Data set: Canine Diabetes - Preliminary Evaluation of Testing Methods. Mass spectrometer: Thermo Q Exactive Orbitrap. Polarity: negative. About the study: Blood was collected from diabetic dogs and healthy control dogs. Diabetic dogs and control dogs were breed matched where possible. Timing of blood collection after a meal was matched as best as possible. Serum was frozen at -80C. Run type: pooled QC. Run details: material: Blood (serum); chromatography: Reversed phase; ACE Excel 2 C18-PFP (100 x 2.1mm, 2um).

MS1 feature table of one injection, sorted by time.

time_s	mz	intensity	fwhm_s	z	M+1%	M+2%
692	477.1716	7.1e4	2	1	25	-
693	331.2491	7.7e4	2	1	23	-
694	201.1496	7.1e4	3	1	10	-
695	232.9146	5.7e4	36	-	-	-
696	213.1132	1.2e5	3	1	14	-
697	180.1029	3.1e5	2	1	13	-
698	207.1026	8.2e4	2	1	13	-
698	251.0925	7.6e4	2	-	-	-
698	397.2206	3.2e5	4	-	-	-
698	255.1601	2.1e5	3	1	15	-
698	170.9442	8.2e4	64	-	-	-
699	253.1445	8.8e4	3	1	17	-
699	398.2241	6.9e4	4	1	16	-
699	279.1237	4.0e5	2	1	17	-
699	365.2099	1.3e5	4	1	21	-
700	583.2560	1.5e5	2	1	38	9
701	481.2807	1.6e5	2	1	28	7
701	93.0075	8.7e4	12	-	-	-
701	329.1981	2.3e5	2	1	19	-
701	88.9877	1.1e5	5	-	-	-
701	201.1496	6.7e4	3	1	13	-
701	369.1734	8.8e4	6	1	27	-
702	331.2496	1.1e5	2	1	20	-
703	88.0036	6.2e4	44	-	-	-
703	88.9877	1.3e5	7	-	-	-
704	223.0611	6.3e4	3	1	14	-
704	369.1911	1.3e5	2	1	20	-
705	491.1875	5.9e4	2	1	28	-
705	485.1708	5.6e4	2	1	21	-
706	507.2234	1.9e5	2	1	32	8
706	201.1496	9.3e4	2	1	11	-
706	215.1651	5.7e4	2	-	-	-
706	311.1864	2.0e5	3	1	19	-
707	399.2022	8.3e4	2	1	26	-
707	193.0868	8.1e4	2	1	10	-
707	425.1819	1.7e5	2	1	25	6
709	325.2018	1.2e5	2	1	18	-
709	316.9477	6.4e4	72	-	-	-
710	376.2256	1.1e5	2	1	21	-
710	187.1339	6.9e4	13	1	12	-
710	257.1757	5.9e4	2	1	19	-
711	287.2226	1.1e5	2	1	20	-
711	301.2020	8.9e4	2	1	17	-
711	241.1444	5.5e4	9	1	16	-
711	341.1967	2.1e5	2	1	23	-
711	207.1389	1.6e5	2	1	15	-
712	201.9912	1.6e5	3	1	9	34
713	331.2490	1.2e5	2	1	19	-
714	307.1549	9.8e4	3	1	22	-
715	119.9470	1.9e5	64	-	-	-
715	401.2180	8.4e4	3	1	26	-
716	117.0193	6.2e4	3	-	-	-
716	512.2684	9.8e4	11	-	-	-
717	235.1339	5.6e4	2	1	17	-
717	314.1609	9.2e4	2	1	19	-
718	309.0743	1.4e5	2	1	18	-
718	413.2180	5.8e4	7	1	23	-
719	90.9332	6.9e4	15	-	-	-
720	257.1758	1.9e5	2	1	15	-
720	201.1496	5.9e4	3	1	12	-
721	309.1707	4.3e5	2	1	19	-
721	434.2198	8.9e4	2	1	22	-
721	90.9332	6.1e4	8	-	-	-
722	315.2175	2.5e5	2	1	19	-
722	213.1496	1.1e5	2	1	14	-
723	197.9631	1.4e5	63	-	-	-
723	343.2124	1.9e5	2	1	25	-
723	499.1862	5.7e4	3	1	25	-
724	505.2030	8.0e4	3	1	27	-
724	92.0249	1.3e5	1	-	-	-
724	279.1600	8.1e4	2	1	17	-
724	246.9050	1.6e5	7	-	-	-
725	244.9080	1.6e5	6	-	-	-
725	500.2783	9.0e4	4	1	39	-
726	177.0920	9.6e4	2	1	12	-
726	236.1417	8.9e4	2	1	20	-
726	185.0971	9.0e4	2	1	17	-
726	297.0741	8.5e4	2	1	19	-
726	229.0869	6.0e4	2	1	16	-
727	361.1632	3.9e5	2	1	18	3
727	329.1524	1.3e5	2	1	21	32
727	221.1543	1.3e5	2	1	15	-
727	236.1056	1.3e5	2	1	17	-
727	220.1458	6.6e4	2	-	-	-
727	351.1343	5.5e4	2	1	23	35
727	273.2072	8.1e4	2	1	18	-
727	395.2439	8.6e4	2	1	23	-
727	431.2203	6.1e4	2	1	27	34
729	343.2125	1.1e5	2	1	17	-
729	588.3304	9.5e4	13	-	-	-
729	335.1111	9.0e4	2	1	17	-
729	121.9441	6.4e4	80	-	-	-
729	169.1233	7.0e4	2	-	-	-
730	377.1580	8.1e4	2	1	20	-
731	107.0361	1.5e5	22	-	-	-
731	163.0625	6.8e4	22	-	-	-
731	146.9660	2.3e5	63	-	-	-
731	93.0074	9.3e4	38	-	-	-
731	207.1389	2.8e5	4	1	15	-
732	243.1963	7.9e4	2	1	20	-
733	315.2174	4.4e5	2	1	20	3
733	227.1288	1.0e5	2	1	13	-
735	90.9332	7.5e4	10	-	-	-
735	397.2228	6.6e4	2	1	26	-
735	435.2963	6.7e4	2	1	25	-
736	437.2907	2.0e5	2	1	27	4
736	287.2227	7.3e4	2	1	21	-
737	129.9758	3.0e5	73	-	-	-
738	441.2493	1.0e5	2	1	25	-
739	415.2339	5.9e4	2	1	20	-
739	343.2124	7.0e4	2	1	18	-
739	564.3306	5.9e4	10	1	36	-
740	435.2963	3.0e5	2	1	25	-
740	425.2677	1.0e5	2	1	23	31
740	90.9332	7.2e4	3	-	-	-
741	500.2784	8.4e4	4	1	34	-
742	451.2313	4.0e5	2	1	27	4
743	391.2852	2.4e5	2	1	27	4
743	437.2908	2.0e5	2	1	32	5
743	512.2992	1.7e5	3	1	28	-
744	136.8947	9.7e4	72	-	-	-
744	179.0712	6.1e4	3	-	-	-
745	287.2226	7.3e4	2	1	14	-
745	378.2413	2.9e5	2	1	22	3
745	309.1707	2.5e5	5	1	18	-
745	277.1806	8.9e4	2	1	16	-
749	271.1914	1.1e5	2	1	19	-
749	227.1288	1.2e5	3	1	13	-
749	498.2626	2.0e5	2	1	25	6
751	309.1707	3.9e5	3	1	19	-
751	90.9332	7.9e4	20	-	-	-
751	315.2539	7.5e4	3	1	21	-
751	439.2332	6.0e4	2	1	22	-
752	374.2440	2.7e5	2	1	25	3
752	410.2215	2.0e5	2	1	25	34
752	437.2406	1.2e5	3	1	23	-
752	441.2495	5.8e4	4	1	25	-
752	488.2379	1.0e5	3	1	26	-
753	119.9075	3.2e5	18	-	-	-
753	586.3149	1.3e5	2	1	28	-
753	580.2866	1.1e5	3	1	27	5
754	93.0074	8.3e4	9	-	-	-
754	502.2705	7.4e4	2	1	28	32
754	164.8972	5.5e4	18	-	-	-
754	165.8944	1.6e5	18	-	-	-
754	163.8974	4.4e5	18	-	-	-
755	474.2626	5.9e4	2	1	26	-
755	92.0250	1.2e5	36	-	-	-
756	195.1389	6.5e4	2	-	-	-
757	307.1163	1.1e5	2	1	17	-
757	498.2626	9.0e4	2	1	29	-
757	121.9047	1.1e5	18	-	-	-
758	538.3150	1.7e5	3	1	29	8
758	300.0669	7.3e4	3	1	23	-
759	562.3149	2.7e5	2	1	28	-
759	286.0513	1.9e5	2	1	18	-
759	257.0486	1.8e5	2	1	18	-
760	276.0224	1.1e5	3	1	16	37
760	215.1651	1.0e5	2	-	-	-
760	586.3149	3.9e5	2	1	35	-
761	329.2333	2.6e5	2	1	16	-
761	343.9947	7.7e4	139	-	-	-
761	213.8798	7.1e4	9	-	-	-
762	315.2540	4.0e5	2	1	22	2
762	543.1899	2.4e5	2	1	35	62
762	479.2415	2.2e5	2	1	25	38
762	533.2338	1.7e5	3	1	29	5
762	526.1873	1.5e5	2	1	22	-
762	909.5202	1.1e5	2	1	52	23
762	527.2216	9.2e4	3	1	32	-
762	501.2237	7.6e4	2	1	27	30
762	167.8366	5.8e4	2	-	-	-
762	368.9763	3.6e5	5	-	-	-
762	169.8341	8.0e4	2	-	-	-
762	542.1850	6.3e4	2	-	-	-
762	346.9748	6.5e4	5	-	-	-
763	556.3257	1.1e5	2	1	26	-
763	450.2629	7.8e4	2	1	22	-
763	239.1288	1.3e5	3	1	15	-
764	286.1448	1.6e5	2	1	17	-
764	239.1651	6.8e4	2	1	21	-
766	329.1523	1.2e5	2	1	17	31
766	351.1342	7.5e4	2	1	29	35
766	422.1039	5.7e4	2	1	36	-
766	393.1009	2.1e5	2	1	29	-
766	595.2886	8.1e4	6	1	31	-
766	429.1508	7.2e4	2	1	23	-
766	441.1062	6.2e4	2	-	-	-
766	383.2416	6.8e4	2	1	23	-
767	313.0784	4.3e5	2	1	26	14
768	449.2543	2.7e5	2	1	26	5
768	606.3021	1.1e5	3	1	27	-
768	619.2886	1.3e5	6	1	40	-
770	112.9986	1.5e5	3	-	-	-
771	87.0083	1.5e5	97	-	-	-
772	526.3155	8.7e4	3	1	25	-
772	112.9986	1.6e5	16	-	-	-
773	544.2657	7.4e4	2	1	33	-
773	249.1495	9.2e4	2	1	18	-
774	118.9237	9.1e4	37	-	-	-
